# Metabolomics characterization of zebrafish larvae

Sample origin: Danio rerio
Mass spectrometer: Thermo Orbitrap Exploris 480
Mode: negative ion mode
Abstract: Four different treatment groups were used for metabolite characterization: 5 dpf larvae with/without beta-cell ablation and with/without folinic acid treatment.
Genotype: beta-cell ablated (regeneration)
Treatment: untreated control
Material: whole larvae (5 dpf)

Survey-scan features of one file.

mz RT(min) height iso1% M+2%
381.124 6.86 1.2e5 - -
425.060 6.86 9.9e4 - -
411.127 6.86 7.6e4 - -
194.997 6.86 6.7e4 - -
88.004 6.87 4.0e5 - -
103.015 6.87 1.3e5 - -
450.112 6.87 7.4e4 - -
455.129 6.87 5.3e4 - -
424.122 6.88 8.4e4 - -
286.098 6.89 1.0e5 - -
121.026 6.89 7.8e4 - -
201.125 6.90 1.4e5 - -
179.029 6.90 1.1e5 - -
313.060 6.90 9.4e4 - -
295.049 6.90 7.8e4 - -
217.119 6.90 7.2e4 - -
311.043 6.90 7.1e4 - -
521.747 6.90 6.8e4 59 -
174.017 6.90 6.8e4 - -
186.008 6.90 6.6e4 - -
202.066 6.90 5.5e4 - -
210.089 6.91 3.0e5 - -
369.069 6.91 2.3e5 - -
220.958 6.91 1.3e5 - -
289.061 6.91 1.3e5 - -
187.109 6.91 1.3e5 - -
166.995 6.91 1.3e5 - -
473.262 6.91 1.2e5 - -
156.998 6.91 6.3e4 - -
459.246 6.91 5.7e4 - -
117.019 6.92 5.8e5 - -
76.040 6.92 5.2e5 - -
119.026 6.92 1.8e5 - -
103.022 6.92 1.8e5 - -
123.037 6.92 1.5e5 - -
333.117 6.93 3.2e5 - -
340.095 6.93 9.6e4 - -
166.037 6.93 5.3e4 - -
164.058 6.95 5.5e5 12 -
295.998 6.95 4.7e5 18 -
429.236 6.95 3.5e5 25 -
386.083 6.95 1.8e5 - -
253.111 6.95 1.1e5 - -
110.072 6.96 3.8e5 - -
318.113 6.96 2.2e5 - -
420.102 6.96 1.6e5 - -
496.228 6.96 1.3e5 - -
145.051 6.96 1.2e5 - -
349.149 6.96 1.1e5 - -
178.062 6.96 1.0e5 - -
175.063 6.96 9.6e4 - -
375.117 6.96 8.3e4 - -
415.135 6.97 5.8e5 21 -
332.110 6.97 2.3e5 - -
278.076 6.97 1.7e5 - -
264.061 6.97 1.6e5 - -
242.078 6.97 1.6e5 - -
376.121 6.97 1.3e5 - -
471.136 6.97 1.2e5 - -
431.109 6.97 1.1e5 - -
259.068 6.97 7.6e4 - -
572.272 6.97 6.6e4 - -
354.062 6.97 6.4e4 - -
449.154 6.98 4.6e5 21 -
208.077 6.98 1.6e5 - -
195.066 6.98 7.7e4 - -
294.050 6.98 7.5e4 - -
388.100 6.98 6.6e4 - -
94.981 6.98 6.5e4 - -
146.035 6.98 6.3e4 - -
134.072 6.98 5.6e4 - -
152.083 6.99 5.5e5 - -
236.079 6.99 4.7e5 - -
176.058 6.99 1.7e5 - -
166.073 6.99 8.6e4 - -
160.038 6.99 7.9e4 - -
126.965 7.00 4.7e5 - -
115.004 7.00 3.3e5 - -
206.032 7.00 2.7e5 - -
208.048 7.00 2.3e5 - -
162.042 7.00 2.2e5 - -
119.017 7.00 1.7e5 - -
180.059 7.00 1.6e5 - -
251.063 7.00 1.1e5 - -
265.965 7.00 8.2e4 - -
253.070 7.00 7.7e4 - -
230.047 7.00 7.4e4 - -
199.080 7.00 7.0e4 - -
139.043 7.01 1.2e5 - -
151.061 7.01 1.0e5 - -
184.010 7.02 3.7e5 - -
154.058 7.02 2.7e5 - -
100.040 7.02 9.5e4 - -
643.089 7.02 6.9e4 - -
202.026 7.02 5.6e4 - -
248.973 7.02 5.6e4 - -
140.012 7.02 5.6e4 - -
265.123 7.04 2.0e5 - -
182.085 7.04 1.6e5 - -
347.079 7.04 1.4e5 - -
371.084 7.04 1.3e5 - -
327.156 7.04 1.2e5 - -
285.059 7.04 1.1e5 - -
102.056 7.04 9.6e4 - -
203.066 7.05 5.8e5 - -
159.077 7.05 4.5e5 - -
150.031 7.05 3.2e5 - -
202.988 7.05 2.8e5 - -
414.109 7.05 2.6e5 - -
127.040 7.05 1.5e5 - -
203.076 7.05 1.2e5 - -
271.043 7.05 1.0e5 - -
429.101 7.05 9.7e4 - -
203.133 7.05 9.2e4 - -
131.035 7.05 8.8e4 - -
186.008 7.05 7.5e4 - -
217.003 7.06 5.9e5 - -
141.017 7.06 4.5e5 - -
201.040 7.06 4.1e5 - -
201.026 7.06 2.7e5 - -
339.093 7.06 2.0e5 - -
178.051 7.06 1.6e5 - -
172.033 7.06 1.5e5 - -
344.040 7.06 7.0e4 - -
78.959 7.06 5.9e4 - -
203.020 7.07 1.8e5 - -
422.118 7.07 1.7e5 - -
282.005 7.07 1.4e5 - -
298.093 7.07 1.1e5 - -
206.064 7.07 1.0e5 - -
152.986 7.07 6.0e4 - -
293.114 7.08 2.8e5 - -
188.033 7.08 2.0e5 - -
248.054 7.08 2.0e5 - -
415.134 7.08 1.7e5 - -
406.112 7.08 1.7e5 - -
302.981 7.08 1.5e5 - -
97.030 7.08 1.2e5 - -
235.046 7.08 1.0e5 - -
391.151 7.08 1.0e5 - -
173.046 7.08 8.7e4 - -
95.014 7.08 7.0e4 - -
141.056 7.08 6.4e4 - -
99.009 7.09 6.1e5 - -
104.043 7.09 2.8e5 - -
275.088 7.09 1.9e5 - -
305.063 7.09 1.2e5 - -
249.058 7.09 1.1e5 - -
478.219 7.09 1.1e5 - -
111.020 7.09 9.2e4 - -
196.147 7.09 8.4e4 - -
237.102 7.09 6.4e4 - -
185.046 7.10 6.0e5 - -
214.075 7.10 5.7e5 - -
383.122 7.10 4.8e5 - -
155.035 7.10 3.1e5 - -
190.094 7.10 2.7e5 - -
399.128 7.10 2.5e5 - -
255.113 7.10 2.5e5 - -
187.025 7.10 2.3e5 - -
208.062 7.10 2.1e5 - -
237.092 7.10 2.0e5 - -
153.019 7.10 1.8e5 - -
245.078 7.10 1.8e5 - -
276.055 7.11 5.8e5 - -
403.555 7.11 4.9e5 - -
333.077 7.11 3.9e5 - -
262.070 7.11 3.3e5 - -
295.998 7.11 2.7e5 - -
178.066 7.11 2.6e5 - -
181.064 7.11 2.5e5 - -
407.119 7.11 2.1e5 - -
195.074 7.11 1.9e5 - -
399.096 7.11 1.6e5 - -
318.101 7.11 1.2e5 - -
449.076 7.11 1.1e5 - -
83.025 7.11 9.7e4 - -
417.581 7.13 4.7e5 - -
327.063 7.13 2.2e5 - -
332.125 7.13 2.0e5 - -
417.079 7.13 1.8e5 - -
179.038 7.13 1.6e5 - -
226.072 7.13 1.0e5 - -
292.036 7.13 9.1e4 - -
125.024 7.13 6.0e4 - -
203.043 7.14 5.8e5 - -
75.009 7.14 1.6e5 - -
338.056 7.14 1.1e5 - -
157.087 7.14 9.1e4 - -
90.019 7.14 6.6e4 - -
218.006 7.14 6.0e4 - -
271.004 7.15 6.0e5 - -
203.046 7.15 4.0e5 - -
279.099 7.15 2.6e5 - -
105.038 7.15 2.3e5 - -
404.057 7.15 1.1e5 - -
391.106 7.15 1.1e5 - -
382.114 7.15 8.5e4 - -
330.167 7.15 8.3e4 - -
328.071 7.16 5.2e5 - -
794.157 7.16 4.1e5 - -
499.051 7.16 2.8e5 - -
360.130 7.16 2.4e5 - -
382.550 7.16 1.4e5 - -
286.978 7.16 1.4e5 - -
793.155 7.16 1.3e5 - -
79.957 7.16 1.2e5 - -
565.121 7.16 1.1e5 - -
125.007 7.16 1.1e5 - -
304.071 7.16 1.0e5 - -
205.035 7.16 9.4e4 - -
125.005 7.16 9.3e4 - -
624.065 7.16 7.8e4 - -
299.055 7.17 4.8e5 - -
121.082 7.17 3.1e5 - -
395.070 7.17 2.2e5 - -
110.985 7.17 2.0e5 - -
257.078 7.17 1.5e5 - -
321.038 7.17 1.3e5 - -
820.212 7.17 9.5e4 - -
156.030 7.18 5.8e5 - -
231.062 7.18 4.0e5 - -
175.038 7.18 3.2e5 - -
349.089 7.18 1.9e5 - -
376.119 7.18 1.9e5 - -
112.040 7.18 1.2e5 - -
150.040 7.18 9.1e4 - -
198.075 7.18 7.7e4 - -
218.073 7.18 7.0e4 - -
317.086 7.19 5.0e5 - -
88.040 7.19 4.8e5 - -
181.058 7.19 4.3e5 - -
115.004 7.19 2.8e5 - -
473.225 7.19 2.4e5 - -
115.040 7.19 1.9e5 - -
296.135 7.19 1.8e5 - -
273.966 7.19 1.7e5 - -
264.036 7.19 1.5e5 - -
154.018 7.19 1.4e5 - -
304.061 7.19 1.4e5 - -
217.035 7.19 1.3e5 - -
243.062 7.19 1.2e5 - -
133.033 7.19 1.1e5 - -
146.082 7.19 1.0e5 - -
212.060 7.19 1.0e5 - -
120.079 7.19 9.4e4 - -
233.155 7.19 8.6e4 - -
372.116 7.20 1.4e5 - -
138.971 7.20 1.3e5 - -
302.099 7.20 1.0e5 - -
195.063 7.20 5.4e4 - -
147.030 7.22 5.6e5 - -
78.959 7.22 4.4e5 - -
345.079 7.22 4.0e5 - -
89.036 7.22 3.8e5 - -
392.673 7.22 3.2e5 - -
362.115 7.22 2.9e5 - -
359.156 7.22 2.6e5 - -
227.091 7.22 2.6e5 - -
399.680 7.22 2.1e5 - -
299.103 7.22 2.0e5 - -
456.210 7.22 1.8e5 - -
351.102 7.22 1.7e5 - -
260.969 7.22 1.5e5 - -
379.111 7.22 1.5e5 - -
429.087 7.22 1.1e5 - -
873.061 7.22 1.0e5 - -
382.100 7.22 1.0e5 - -
376.190 7.22 9.0e4 - -
214.055 7.22 8.6e4 - -
245.089 7.22 7.9e4 - -
303.083 7.23 5.9e5 11 -
641.091 7.23 3.8e5 - -
448.590 7.23 3.2e5 - -
677.330 7.23 2.7e5 - -
309.110 7.23 2.1e5 - -
349.070 7.23 1.9e5 - -
271.108 7.23 1.5e5 - -
115.015 7.23 8.9e4 - -
173.093 7.23 7.8e4 - -
177.040 7.23 7.7e4 - -
387.595 7.23 7.6e4 - -
399.046 7.23 6.5e4 - -
94.981 7.23 5.7e4 - -
349.572 7.24 5.8e5 - -
701.153 7.24 5.3e5 - -
308.099 7.24 4.9e5 - -
439.219 7.24 4.0e5 21 -
165.040 7.24 3.7e5 - -
129.019 7.24 3.5e5 - -
218.034 7.24 3.5e5 - -
485.705 7.24 3.2e5 46 -
549.230 7.24 3.0e5 - -
136.024 7.24 3.0e5 - -
121.030 7.24 2.8e5 - -
283.022 7.24 2.7e5 - -
316.034 7.24 2.4e5 - -
476.091 7.24 2.4e5 - -
120.031 7.24 2.2e5 - -
492.713 7.24 2.1e5 58 -
388.172 7.24 2.0e5 - -
873.729 7.24 2.0e5 85 -
272.161 7.24 2.0e5 - -
301.119 7.24 2.0e5 - -
297.016 7.24 2.0e5 - -
103.004 7.24 1.9e5 - -
120.070 7.24 1.8e5 - -
345.051 7.24 1.7e5 - -
700.150 7.24 1.6e5 - -
419.702 7.24 1.6e5 - -
298.024 7.24 1.5e5 - -
548.227 7.24 1.4e5 - -
459.210 7.24 1.4e5 - -
585.253 7.24 1.2e5 - -
203.019 7.24 1.2e5 - -
374.157 7.24 1.1e5 - -
858.053 7.24 1.1e5 172 -
356.183 7.24 1.1e5 - -
176.949 7.24 1.0e5 - -
420.567 7.24 8.7e4 - -
256.089 7.24 8.7e4 - -
257.007 7.24 7.9e4 - -
521.149 7.24 7.8e4 - -
360.070 7.25 5.9e5 - -
393.129 7.25 5.4e5 - -
376.064 7.25 4.8e5 - -
475.130 7.25 3.0e5 - -
457.194 7.25 2.8e5 55 -
325.055 7.25 1.9e5 - -
380.023 7.25 1.9e5 - -
844.050 7.25 1.7e5 - -
360.178 7.25 1.6e5 - -
448.089 7.25 1.6e5 - -
219.015 7.25 1.4e5 - -
392.126 7.25 1.3e5 - -
411.576 7.25 1.3e5 - -
554.246 7.25 1.2e5 - -
287.020 7.25 1.0e5 - -
243.099 7.25 5.6e4 - -
394.038 7.26 5.9e5 - -
344.015 7.26 5.7e5 - -
310.036 7.26 3.8e5 - -
347.025 7.26 3.6e5 - -
625.119 7.26 3.5e5 - -
404.976 7.26 3.0e5 - -
412.078 7.26 3.0e5 - -
534.083 7.26 2.6e5 - -
168.991 7.26 2.6e5 - -
182.013 7.26 2.3e5 - -
331.947 7.26 2.1e5 - -
312.558 7.26 2.1e5 - -
519.064 7.26 2.0e5 - -
156.997 7.26 2.0e5 - -
233.963 7.26 1.9e5 - -
567.141 7.26 1.9e5 - -
381.107 7.26 1.8e5 - -
412.113 7.26 1.8e5 - -
334.120 7.26 1.5e5 - -
231.968 7.26 1.5e5 - -
392.053 7.26 1.5e5 - -
254.004 7.26 1.3e5 - -
391.123 7.26 1.3e5 - -
308.038 7.26 1.1e5 - -
216.979 7.26 7.7e4 - -
145.014 7.26 5.8e4 - -
363.020 7.27 5.2e5 - -
347.013 7.27 4.1e5 - -
271.926 7.27 3.7e5 - -
249.978 7.27 3.5e5 - -
174.005 7.27 3.4e5 - -
342.000 7.27 3.3e5 - -
263.071 7.27 2.6e5 - -
451.220 7.27 2.5e5 - -
327.984 7.27 2.2e5 - -
169.994 7.27 2.1e5 - -
98.972 7.27 1.7e5 - -
844.718 7.27 1.6e5 - -
368.059 7.27 1.6e5 - -
237.008 7.27 1.1e5 - -
366.991 7.27 1.1e5 - -
461.128 7.27 8.3e4 - -
159.030 7.27 5.8e4 - -
491.106 7.28 5.5e5 - -
507.061 7.28 4.3e5 - -
323.029 7.28 3.2e5 - -
96.960 7.28 3.2e5 - -
259.076 7.28 3.2e5 - -
392.565 7.28 2.3e5 - -
382.039 7.28 2.1e5 - -
174.099 7.28 1.9e5 - -
295.094 7.28 1.4e5 - -
211.039 7.28 8.3e4 - -
140.987 7.29 4.9e5 - -
479.084 7.29 4.5e5 - -
377.166 7.29 3.8e5 - -
358.084 7.29 3.6e5 - -
373.173 7.29 2.4e5 - -
402.020 7.29 2.3e5 - -
407.037 7.29 2.0e5 - -
357.994 7.29 1.7e5 - -
